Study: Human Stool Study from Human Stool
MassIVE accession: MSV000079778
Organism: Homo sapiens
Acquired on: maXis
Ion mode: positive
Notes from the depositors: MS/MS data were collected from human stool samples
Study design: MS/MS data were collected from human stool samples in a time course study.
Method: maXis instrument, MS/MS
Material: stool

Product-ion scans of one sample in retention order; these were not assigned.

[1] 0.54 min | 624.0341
strong (>30%): 622.030
medium (5-30%): 393.970 540.005
weak (<5%): 269.935 331.952 351.961 413.976 415.973 455.989 475.992 477.989 558.016 624.035

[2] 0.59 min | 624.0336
strong (>30%): 622.029
medium (5-30%): 477.989 540.005
weak (<5%): 351.961 393.969 413.979 455.987 475.992 541.007 558.015 624.033

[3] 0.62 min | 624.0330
strong (>30%): 622.028
medium (5-30%): 477.987 540.006
weak (<5%): 331.952 393.971 413.976 415.976 455.986 475.994 558.016 624.033

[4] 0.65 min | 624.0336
strong (>30%): 622.029
medium (5-30%): 477.989 540.006 558.017
weak (<5%): 331.952 351.959 393.969 413.977 415.971 455.987 475.994 541.010 624.033

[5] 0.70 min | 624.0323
strong (>30%): 622.028
medium (5-30%): 477.989 540.006
weak (<5%): 331.952 351.958 393.972 413.976 415.973 455.988 475.994 558.016 624.032

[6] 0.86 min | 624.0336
strong (>30%): 622.029
medium (5-30%): 477.989 540.005 558.017
weak (<5%): 331.953 393.970 413.975 415.973 455.989 475.992 541.005 624.037

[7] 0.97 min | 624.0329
strong (>30%): 622.029
medium (5-30%): 477.988 540.007 558.015
weak (<5%): 351.958 353.953 393.970 413.975 415.971 455.986 475.993 541.007 624.035

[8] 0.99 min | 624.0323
strong (>30%): 622.029
medium (5-30%): 477.989 540.004
weak (<5%): 331.956 393.970 413.977 415.973 455.985 457.982 475.993 541.010 558.016 624.032

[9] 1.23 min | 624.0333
strong (>30%): 622.029
medium (5-30%): 477.991 540.005
weak (<5%): 331.955 393.970 413.977 415.971 455.986 475.994 558.015 624.033

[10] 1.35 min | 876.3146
strong (>30%): 188.091
medium (5-30%): 111.044 126.056 128.072 129.056 145.050 146.080 170.082 189.096 204.087 276.110 298.129 334.149 350.146

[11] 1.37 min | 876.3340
strong (>30%): 188.092
medium (5-30%): 111.045 128.071 129.055 146.081 170.081 189.095 204.086 235.082 298.127 334.148 350.144
weak (<5%): 152.070 316.137

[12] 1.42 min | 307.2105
strong (>30%): 121.013 137.009 153.003 155.018 171.013
medium (5-30%): 118.998 122.015 138.010 138.988 139.006 154.005 164.070 172.013 223.118

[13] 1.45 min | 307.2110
strong (>30%): 121.014 137.009 153.004 155.018 171.014
medium (5-30%): 104.987 119.001 122.014 122.993 154.003 166.086 173.012 223.118 239.109

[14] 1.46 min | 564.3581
strong (>30%): 129.102 133.085 136.076 177.109 564.357
medium (5-30%): 131.070 195.125 219.161 301.087 336.209 431.158 447.700 532.906 547.330

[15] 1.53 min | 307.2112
strong (>30%): 121.014 137.009 153.004 155.018 171.014
medium (5-30%): 104.983 118.999 122.015 122.994 138.987 172.015 205.107 223.116 239.111

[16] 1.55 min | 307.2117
strong (>30%): 121.014 137.009 153.004 171.014
medium (5-30%): 118.998 122.992 138.011 139.007 154.004 155.019 166.087 172.013 205.107 223.116

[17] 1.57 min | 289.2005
strong (>30%): 121.014 137.009 153.003 155.020 171.014
medium (5-30%): 118.999 122.993 138.010 138.997 154.000 157.000 172.016 173.014 287.197

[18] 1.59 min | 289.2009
strong (>30%): 121.014 137.009 153.003 155.019 171.013
medium (5-30%): 118.999 122.015 138.009 138.988 154.999 157.013 166.089 173.008 287.203

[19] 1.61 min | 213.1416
strong (>30%): 111.039 129.048
medium (5-30%): 95.006 100.021 112.038 113.018 124.002 127.033 131.028 134.977 145.043 179.099 195.129 213.142

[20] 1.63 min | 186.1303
strong (>30%): 97.047 99.064
medium (5-30%): 76.998 95.031 100.066 113.043 117.069 127.095 138.065 145.105 160.089 163.112 165.128 171.008

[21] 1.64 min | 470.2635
strong (>30%): 345.178 470.263
medium (5-30%): 133.085 157.943 166.086 177.115 260.093 281.084 285.160 303.169 344.166 346.133 346.183 348.136

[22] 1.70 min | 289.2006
strong (>30%): 121.015 137.009 153.004 171.014
medium (5-30%): 104.983 118.998 122.015 122.994 138.009 139.002 154.004 155.018 157.000 172.016

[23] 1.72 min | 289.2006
strong (>30%): 118.999 121.014 137.009 153.003 155.019 171.014
medium (5-30%): 104.983 122.994 138.009 138.988 154.004 156.999 166.087 172.014

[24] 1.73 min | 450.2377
strong (>30%): 325.154 326.155
medium (5-30%): 135.086 166.087 178.998 180.100 186.118 237.096 265.132 266.135 310.132 327.159 430.335 431.330

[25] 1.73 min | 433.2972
strong (>30%): 164.985 179.000 180.981 194.995 195.997 197.013 198.990 210.991 211.990 213.005 214.987 229.001 247.014 283.089

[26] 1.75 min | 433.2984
strong (>30%): 164.987 179.001 194.994 197.011 198.989 210.991 214.986 229.000 247.014 267.090 433.292
medium (5-30%): 180.983 196.976 230.002

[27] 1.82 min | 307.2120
strong (>30%): 121.014 137.009 153.004 155.019 171.015
medium (5-30%): 104.984 118.999 122.015 138.009 154.004 172.014 205.107 223.117 239.113

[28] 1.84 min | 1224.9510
strong (>30%): 136.076 138.055 159.092 168.064 204.087 708.332 807.398
medium (5-30%): 126.055 129.101 211.143 256.140 325.186 330.147 808.401

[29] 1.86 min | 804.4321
strong (>30%): 120.082 129.103 136.077 804.428
medium (5-30%): 160.097 171.110 173.132 187.141 197.128 201.125 209.116 219.113 226.118 245.131

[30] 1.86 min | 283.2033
strong (>30%): 281.225 283.205
medium (5-30%): 97.867 115.096 147.085 181.032 183.084 197.095 209.113 223.148 227.144 239.183 242.164 251.195

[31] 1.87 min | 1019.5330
strong (>30%): 120.081 129.102 136.077 138.055 155.081 159.092 171.116 201.123 204.088
medium (5-30%): 110.073 173.126 187.148 226.120 272.165

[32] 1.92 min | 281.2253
strong (>30%): 281.226
medium (5-30%): 124.003 143.065 147.119 149.026 168.919 187.118 199.110 209.095 209.137 213.187 225.130 239.169 263.215

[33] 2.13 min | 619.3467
strong (>30%): 202.082 315.168 393.970 415.974 455.988 475.992 477.989 540.007 558.016
medium (5-30%): 148.075 327.168 331.956 333.945 457.982

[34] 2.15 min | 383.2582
strong (>30%): 129.046 381.242 381.329 383.256
medium (5-30%): 111.041 113.084 127.031 130.053 175.111 193.124 341.176 347.282 363.318 365.294

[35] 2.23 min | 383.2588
strong (>30%): 145.043 363.317 381.328 383.259
medium (5-30%): 111.039 113.022 127.031 129.047 149.098 155.108 364.142 365.295 381.243 381.398

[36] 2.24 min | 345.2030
strong (>30%): 117.037 282.277 343.192 345.205
medium (5-30%): 121.101 135.081 211.155 241.113 255.228 271.207 283.281 325.256 326.301 343.293

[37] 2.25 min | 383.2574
strong (>30%): 381.330 383.256
medium (5-30%): 111.038 127.032 129.049 145.044 226.163 337.175 341.204 348.292 363.319 364.323 365.303 381.242

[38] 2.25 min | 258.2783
strong (>30%): 149.045 150.046 256.301 258.279
medium (5-30%): 107.083 122.070 133.049 133.099 145.101 167.056 240.092 240.264 241.102 241.264

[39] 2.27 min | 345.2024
strong (>30%): 345.200
medium (5-30%): 109.100 111.082 135.117 137.132 181.103 195.144 271.202 283.282 307.243 325.252 326.261 343.196 343.224

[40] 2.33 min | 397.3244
strong (>30%): 379.314
medium (5-30%): 380.316 381.315 397.324

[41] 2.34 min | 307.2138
strong (>30%): 121.014 137.009 155.020 171.015
medium (5-30%): 121.101 122.017 133.101 138.009 149.133 153.005 203.141 205.110 221.104 239.114

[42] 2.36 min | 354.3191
strong (>30%): 97.048 99.064 111.065 117.075 313.293
medium (5-30%): 100.068 101.042 113.079 121.100 129.071 131.088 135.082 301.214 315.190

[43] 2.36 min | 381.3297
strong (>30%): 381.329
medium (5-30%): 111.039 127.032 129.048 145.044 347.288 363.321 365.297
weak (<5%): 113.017 130.049 131.029 339.196 346.281 365.257

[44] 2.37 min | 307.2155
strong (>30%): 121.014 137.010 153.004 155.019 171.014
medium (5-30%): 119.085 122.014 131.085 138.008 159.122 161.098 177.163 187.148 223.120

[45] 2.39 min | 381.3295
strong (>30%): 381.330
medium (5-30%): 100.021 111.038 127.032 129.048 131.027 145.044 347.287 363.319 364.323 365.301 379.245
weak (<5%): 95.010 343.222

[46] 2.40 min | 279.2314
strong (>30%): 149.024
medium (5-30%): 119.086 121.030 131.087 135.117 145.103 147.115 150.027 161.132 173.132 188.150 196.059 205.161 261.183

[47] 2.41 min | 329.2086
strong (>30%): 327.190 329.210
medium (5-30%): 119.000 121.014 122.015 137.008 153.005 155.019 171.015 240.266 282.314 310.306 312.330 327.227

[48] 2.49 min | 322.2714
strong (>30%): 107.086 119.086 121.102 133.102 137.010 145.101 147.117 159.116 173.133 201.163 203.177 285.223 303.230 322.269

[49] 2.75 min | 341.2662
strong (>30%): 341.265
weak (<5%): 91.060 109.103 123.115 133.098 159.120 165.165 175.147 193.161 201.160 299.196 301.182 323.242 339.186

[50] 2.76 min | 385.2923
strong (>30%): 382.439 383.444 385.291
medium (5-30%): 214.254 215.258
weak (<5%): 111.116 143.012 166.092 212.234 221.098 327.225 343.226 383.108 383.259

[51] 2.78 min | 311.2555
strong (>30%): 311.256
medium (5-30%): 95.089 123.013 133.102 135.119 138.009 139.002 140.005 141.070 157.016 159.117 173.009 200.957 264.239

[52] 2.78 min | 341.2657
strong (>30%): 341.263
medium (5-30%): 135.118 147.079 159.120 187.075 287.257 295.193 301.138 301.175 301.209 338.188 339.194 339.230
weak (<5%): 299.221

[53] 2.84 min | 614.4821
strong (>30%): 133.086 177.112 311.255 327.230 329.245 330.246
medium (5-30%): 305.245 306.245 308.258 313.215 315.227 343.220 415.246 597.552

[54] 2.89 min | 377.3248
strong (>30%): 155.140 159.117 185.095 193.053 195.058 207.084 215.142 232.075 237.132 250.088 255.227 331.260 359.356 375.283

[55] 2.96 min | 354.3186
strong (>30%): 95.087 97.049 99.064 101.042 109.104 113.077 117.072 121.102 131.089 295.278 313.289 321.315 331.307 338.339

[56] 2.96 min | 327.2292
strong (>30%): 327.228
medium (5-30%): 287.235 325.212
weak (<5%): 111.082 134.999 138.083 144.063 147.115 171.055 187.150 253.149 287.168 306.221 325.127

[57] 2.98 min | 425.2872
strong (>30%): 425.287
medium (5-30%): 315.118
weak (<5%): 131.006 138.989 149.042 154.987 170.997 173.008 174.991 185.012 189.005 193.015 324.324 423.267

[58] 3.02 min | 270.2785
strong (>30%): 258.196 270.277
medium (5-30%): 107.088 131.084 145.102 158.155 159.116 161.097 171.117 173.094 188.119 199.150 201.163 215.142

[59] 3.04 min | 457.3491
strong (>30%): 457.350
medium (5-30%): 455.280
weak (<5%): 61.062 105.080 121.014 140.064 153.002 187.039 188.041 315.158 329.136 387.245 438.430 455.343

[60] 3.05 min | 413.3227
strong (>30%): 413.323
medium (5-30%): 410.471 411.473
weak (<5%): 151.072 189.016 210.139 214.252 215.256 242.285 243.179 301.141 324.196 371.165 411.292

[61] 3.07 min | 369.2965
strong (>30%): 369.295
medium (5-30%): 327.229 328.231 367.267
weak (<5%): 131.002 174.991 259.065 283.125 285.007 325.330 329.235 330.318 331.294 345.241

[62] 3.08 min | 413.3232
strong (>30%): 410.471 413.323
medium (5-30%): 242.284 411.473
weak (<5%): 151.071 177.097 185.000 214.253 219.096 240.271 243.287 301.140 327.193 411.307

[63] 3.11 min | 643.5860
strong (>30%): 121.014 137.008 153.004 155.021 171.014 391.306 392.305 643.582
medium (5-30%): 138.011 155.000 373.295 407.300 408.304 641.425

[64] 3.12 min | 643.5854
strong (>30%): 121.014 137.010 153.003 171.014 391.306
medium (5-30%): 122.017 154.026 155.020 172.016 173.014 373.296 392.307 407.302 643.585

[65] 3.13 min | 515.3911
strong (>30%): 515.390
medium (5-30%): 176.994 256.262 257.268 274.272 283.266 284.267 284.295 451.325 512.502 513.375 513.508
weak (<5%): 179.190 241.080

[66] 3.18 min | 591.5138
strong (>30%): 591.514
medium (5-30%): 571.534 572.527
weak (<5%): 165.168 175.011 285.168 293.785 309.289 323.098 327.296 331.210 345.184 353.285 552.021

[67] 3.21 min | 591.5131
strong (>30%): 591.513
medium (5-30%): 100.038 124.052 203.110 209.094 241.159 246.947 288.235 304.172 313.198 331.210 470.265 571.533 572.540

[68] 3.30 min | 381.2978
strong (>30%): 107.085 109.104 139.112 147.177 153.003 167.040 174.987 179.035 189.006 199.001 214.251 303.306 321.311 381.296

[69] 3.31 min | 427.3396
strong (>30%): 427.340
medium (5-30%): 132.997 133.048 133.929 141.023 174.995 177.125 191.002 199.023 215.040 233.197 324.325 425.134 425.317

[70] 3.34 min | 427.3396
strong (>30%): 427.339
medium (5-30%): 149.044 150.980 178.956 186.094 190.008 223.071 233.187 256.271 285.122 310.175 324.324 361.201 425.328

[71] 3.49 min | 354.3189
strong (>30%): 97.049 99.064 313.293
medium (5-30%): 101.041 111.062 113.078 117.074 127.093 131.088 147.085 148.086 149.099 271.242 295.281

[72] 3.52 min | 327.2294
strong (>30%): 327.227
medium (5-30%): 107.090 137.013 151.146 173.958 179.199 201.191 204.183 223.995 247.254 270.274 284.294 325.182 325.216

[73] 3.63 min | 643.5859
strong (>30%): 121.014 137.009 153.003 155.019 171.013 359.284 373.293 391.306 392.310 643.584
medium (5-30%): 104.984 118.996 138.007 407.297

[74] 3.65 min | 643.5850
strong (>30%): 121.013 137.010 153.004 155.019 171.014 373.295 391.305 392.312 643.587
medium (5-30%): 89.942 102.066 139.015 154.006 481.705

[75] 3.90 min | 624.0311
strong (>30%): 622.029
medium (5-30%): 477.987 540.004
weak (<5%): 289.941 331.954 351.956 393.967 413.976 415.969 455.987 475.994 558.016 624.030

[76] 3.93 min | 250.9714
strong (>30%): 115.960 133.970
medium (5-30%): 113.966 116.964 117.963 126.931 131.973 133.998 134.969 151.979 154.962 186.984 203.022 206.052

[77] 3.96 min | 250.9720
strong (>30%): 115.960 133.970
medium (5-30%): 97.993 113.965 118.959 154.893 165.114 185.937 208.993 209.056
weak (<5%): 72.961 111.966 117.996 239.070

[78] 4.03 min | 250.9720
strong (>30%): 115.960 133.972
medium (5-30%): 113.965 116.961 131.085 131.977 134.015 190.913 191.183 198.894 205.101 209.105 229.036 233.118

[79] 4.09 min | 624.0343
strong (>30%): 622.029
medium (5-30%): 477.991 540.005
weak (<5%): 269.936 393.971 413.974 415.969 455.986 475.993 541.006 558.015 624.035

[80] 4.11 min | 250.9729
strong (>30%): 115.960
medium (5-30%): 97.995 116.959 119.086 131.972 133.970 134.973 145.028 174.902 185.937 188.934 206.975 210.089 220.129

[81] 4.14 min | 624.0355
strong (>30%): 622.029
medium (5-30%): 540.005 558.013
weak (<5%): 393.970 475.993 477.988 624.033

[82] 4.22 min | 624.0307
strong (>30%): 622.029
medium (5-30%): 477.988 540.005
weak (<5%): 351.961 393.970 413.976 415.971 455.983 475.991 558.015 624.032

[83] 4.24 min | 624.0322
strong (>30%): 622.029
medium (5-30%): 393.971 477.987 540.005
weak (<5%): 331.955 413.976 455.985 475.993 541.007 558.014 624.031

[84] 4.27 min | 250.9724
strong (>30%): 115.960 133.968
medium (5-30%): 104.972 116.003 116.963 124.039 133.068 134.973 152.943 154.008 167.942 168.099 170.955 189.926

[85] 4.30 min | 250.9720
strong (>30%): 115.960 133.971
medium (5-30%): 98.985 113.965 116.959 131.988 136.014 152.000 164.923 186.029 188.968 198.928 222.101 231.092

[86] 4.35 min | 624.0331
strong (>30%): 622.029
medium (5-30%): 477.988 540.005 558.015
weak (<5%): 290.926 393.971 413.976 415.974 455.986 475.995 541.006 624.033

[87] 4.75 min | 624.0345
strong (>30%): 622.029
medium (5-30%): 477.989 540.005
weak (<5%): 393.969 413.979 455.987 475.992 558.015 624.032

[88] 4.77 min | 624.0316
strong (>30%): 622.029
medium (5-30%): 477.989 540.005 558.015
weak (<5%): 331.956 351.958 393.969 413.975 415.974 455.985 475.990 624.033

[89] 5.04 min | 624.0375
strong (>30%): 622.029
medium (5-30%): 540.006
weak (<5%): 331.954 393.970 413.977 415.971 455.985 475.993 477.990 558.018 624.033

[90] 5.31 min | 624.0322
strong (>30%): 622.029
medium (5-30%): 477.988 540.006
weak (<5%): 331.953 393.972 415.972 455.987 457.982 475.991 541.008 558.016

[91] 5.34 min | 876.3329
strong (>30%): 188.092
medium (5-30%): 111.044 128.071 129.056 146.082 170.081 189.093 204.087 235.083 298.128 334.152 335.160 350.144
weak (<5%): 299.131
